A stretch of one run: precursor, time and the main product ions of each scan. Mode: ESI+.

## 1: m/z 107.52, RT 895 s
[86.01,24]  [86.50,6]  [87.00,7]  [95.01,16]  [95.53,6]
[97.52,100]  [97.95,11]  [98.51,26]  [105.51,9]  [107.52,7]

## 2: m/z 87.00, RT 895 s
[78.00,39]  [87.00,100]

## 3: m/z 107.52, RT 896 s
[86.01,13]  [87.00,11]  [95.01,17]  [96.01,10]  [96.51,4]
[97.51,100]  [98.01,6]  [98.51,25]  [104.53,3]  [105.50,3]

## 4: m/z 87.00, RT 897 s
[85.01,3]  [86.66,4]  [87.00,100]

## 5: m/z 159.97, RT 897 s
[90.95,27]  [97.97,48]  [113.96,49]  [114.97,40]  [128.95,89]
[131.98,52]  [135.94,61]  [146.96,37]  [153.95,100]  [159.97,23]

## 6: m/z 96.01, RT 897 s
[82.94,3]  [83.04,4]  [83.54,5]  [86.01,12]  [86.51,4]
[87.00,100]  [88.00,4]  [89.35,4]  [90.95,5]  [96.01,73]

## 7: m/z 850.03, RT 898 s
[245.94,13]  [319.93,16]  [583.97,18]  [656.99,12]  [675.98,17]
[693.98,12]  [807.94,11]  [808.00,100]  [809.00,12]  [850.05,69]

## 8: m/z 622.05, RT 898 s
[246.92,13]  [266.92,5]  [268.03,5]  [274.93,5]  [290.92,11]
[354.94,5]  [476.00,7]  [558.02,5]  [621.92,6]  [622.03,100]

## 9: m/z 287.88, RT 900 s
[179.40,18]  [188.86,17]  [201.93,15]  [218.88,17]  [224.90,25]
[236.88,18]  [254.89,18]  [264.87,24]  [281.88,35]  [282.88,100]

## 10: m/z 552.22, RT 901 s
[115.96,23]  [133.97,30]  [237.18,12]  [526.99,100]  [527.50,17]
[527.99,24]  [538.50,64]  [539.00,26]  [539.51,24]  [541.53,13]

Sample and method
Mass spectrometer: maXis
Study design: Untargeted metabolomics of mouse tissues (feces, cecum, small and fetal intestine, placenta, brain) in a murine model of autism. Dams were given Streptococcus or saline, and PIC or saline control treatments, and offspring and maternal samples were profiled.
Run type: blank
Dataset: CalTech murine model autism study
